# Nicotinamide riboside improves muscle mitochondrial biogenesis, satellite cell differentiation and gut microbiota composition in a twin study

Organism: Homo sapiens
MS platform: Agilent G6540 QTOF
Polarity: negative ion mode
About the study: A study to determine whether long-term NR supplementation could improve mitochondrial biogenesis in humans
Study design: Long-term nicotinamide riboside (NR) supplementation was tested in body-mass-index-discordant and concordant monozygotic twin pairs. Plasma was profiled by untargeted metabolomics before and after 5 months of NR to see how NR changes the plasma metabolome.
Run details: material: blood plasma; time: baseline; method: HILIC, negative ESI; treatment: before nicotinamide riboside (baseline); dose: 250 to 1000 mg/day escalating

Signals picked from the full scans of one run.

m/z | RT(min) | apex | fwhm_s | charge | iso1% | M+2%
593.003 | 0.45 | 1.3e3 | 15 | - | - | -
725.002 | 0.45 | 1.3e3 | 22 | - | - | -
493.000 | 0.45 | 1.2e3 | 12 | - | - | -
593.479 | 0.46 | 4.1e4 | 2 | - | - | -
595.493 | 0.46 | 2.7e4 | 2 | 1 | 38 | -
591.462 | 0.46 | 1.7e4 | 2 | - | - | -
571.436 | 0.46 | 5.8e3 | 2 | - | - | -
162.983 | 0.46 | 2.8e3 | 9 | - | - | -
358.996 | 0.46 | 2.6e3 | 13 | - | - | -
391.000 | 0.46 | 2.2e3 | 12 | - | - | -
324.992 | 0.46 | 2.1e3 | 13 | - | - | -
423.006 | 0.46 | 1.9e3 | 7 | - | - | -
293.177 | 0.46 | 1.8e3 | 5 | - | - | -
356.996 | 0.46 | 1.8e3 | 34 | - | - | -
334.994 | 0.46 | 1.8e3 | 9 | - | - | -
405.002 | 0.46 | 1.8e3 | 9 | - | - | -
566.999 | 0.46 | 1.8e3 | 15 | - | - | -
434.999 | 0.46 | 1.7e3 | 4 | - | - | -
633.005 | 0.46 | 1.6e3 | 8 | - | - | -
580.995 | 0.46 | 1.6e3 | 12 | - | - | -
130.993 | 0.46 | 1.6e3 | 10 | - | - | -
613.001 | 0.46 | 1.6e3 | 17 | - | - | -
262.994 | 0.46 | 1.5e3 | 28 | - | - | -
563.000 | 0.46 | 1.5e3 | 10 | - | - | -
366.996 | 0.46 | 1.4e3 | 13 | - | - | -
687.002 | 0.46 | 1.4e3 | 18 | - | - | -
446.997 | 0.46 | 1.4e3 | 10 | - | - | -
693.006 | 0.46 | 1.4e3 | 24 | - | - | -
399.003 | 0.46 | 1.4e3 | 6 | - | - | -
333.000 | 0.46 | 1.4e3 | 10 | - | - | -
527.000 | 0.46 | 1.4e3 | 14 | - | - | -
336.992 | 0.46 | 1.4e3 | 28 | - | - | -
382.999 | 0.46 | 1.4e3 | 21 | - | - | -
452.996 | 0.46 | 1.3e3 | 34 | - | - | -
667.003 | 0.46 | 1.3e3 | 22 | - | - | -
410.993 | 0.46 | 1.3e3 | 20 | - | - | -
380.994 | 0.46 | 1.3e3 | 12 | - | - | -
341.001 | 0.47 | 2.7e3 | 7 | - | - | -
308.998 | 0.47 | 2.6e3 | 9 | - | - | -
294.986 | 0.47 | 2.6e3 | 10 | - | - | -
226.994 | 0.47 | 2.3e3 | 7 | - | - | -
259.000 | 0.47 | 2.1e3 | 7 | - | - | -
418.996 | 0.47 | 2.0e3 | 9 | - | - | -
338.999 | 0.47 | 2.0e3 | 5 | - | - | -
426.993 | 0.47 | 1.9e3 | 6 | - | - | -
286.993 | 0.47 | 1.9e3 | 5 | - | - | -
354.989 | 0.47 | 1.9e3 | 7 | - | - | -
522.999 | 0.47 | 1.8e3 | 24 | - | - | -
367.001 | 0.47 | 1.8e3 | 9 | - | - | -
444.994 | 0.47 | 1.8e3 | 18 | - | - | -
500.998 | 0.47 | 1.8e3 | 10 | - | - | -
494.999 | 0.47 | 1.7e3 | 10 | - | - | -
550.999 | 0.47 | 1.7e3 | 20 | - | - | -
605.003 | 0.47 | 1.7e3 | 7 | - | - | -
531.003 | 0.47 | 1.6e3 | 15 | - | - | -
414.999 | 0.47 | 1.6e3 | 29 | - | - | -
569.002 | 0.47 | 1.6e3 | 34 | - | - | -
502.999 | 0.47 | 1.6e3 | 9 | - | - | -
284.997 | 0.47 | 1.6e3 | 7 | - | - | -
330.991 | 0.47 | 1.6e3 | 5 | - | - | -
436.999 | 0.47 | 1.5e3 | 7 | - | - | -
429.001 | 0.47 | 1.5e3 | 6 | - | - | -
524.998 | 0.47 | 1.5e3 | 38 | - | - | -
621.000 | 0.47 | 1.5e3 | 28 | - | - | -
553.000 | 0.47 | 1.4e3 | 10 | - | - | -
587.006 | 0.47 | 1.4e3 | 8 | - | - | -
609.000 | 0.47 | 1.4e3 | 16 | - | - | -
257.000 | 0.47 | 1.3e3 | 3 | - | - | -
360.998 | 0.47 | 1.3e3 | 6 | - | - | -
486.997 | 0.47 | 1.3e3 | 7 | - | - | -
558.998 | 0.47 | 1.3e3 | 31 | - | - | -
735.003 | 0.47 | 1.3e3 | 18 | - | - | -
630.998 | 0.47 | 1.2e3 | 11 | - | - | -
276.993 | 0.48 | 3.2e3 | 6 | - | - | -
449.003 | 0.48 | 2.0e3 | 5 | - | - | -
306.998 | 0.48 | 1.9e3 | 7 | - | - | -
291.005 | 0.48 | 1.9e3 | 7 | - | - | -
637.004 | 0.48 | 1.8e3 | 10 | - | - | -
314.992 | 0.48 | 1.8e3 | 11 | - | - | -
394.990 | 0.48 | 1.8e3 | 10 | - | - | -
476.997 | 0.48 | 1.8e3 | 7 | - | - | -
548.999 | 0.48 | 1.7e3 | 23 | - | - | -
322.997 | 0.48 | 1.7e3 | 5 | - | - | -
118.993 | 0.48 | 1.7e3 | 6 | - | - | -
388.997 | 0.48 | 1.6e3 | 29 | - | - | -
595.002 | 0.48 | 1.6e3 | 7 | - | - | -
402.997 | 0.48 | 1.6e3 | 12 | - | - | -
378.996 | 0.48 | 1.6e3 | 34 | - | - | -
346.996 | 0.48 | 1.6e3 | 24 | - | - | -
352.994 | 0.48 | 1.5e3 | 10 | - | - | -
695.002 | 0.48 | 1.5e3 | 31 | - | - | -
466.996 | 0.48 | 1.5e3 | 21 | - | - | -
494.993 | 0.48 | 1.5e3 | 12 | - | - | -
528.998 | 0.48 | 1.4e3 | 37 | - | - | -
579.000 | 0.48 | 1.4e3 | 36 | - | - | -
320.997 | 0.48 | 1.4e3 | 6 | - | - | -
292.990 | 0.48 | 1.4e3 | 4 | - | - | -
645.002 | 0.48 | 1.4e3 | 23 | - | - | -
560.998 | 0.48 | 1.4e3 | 27 | - | - | -
751.014 | 0.48 | 1.4e3 | 9 | - | - | -
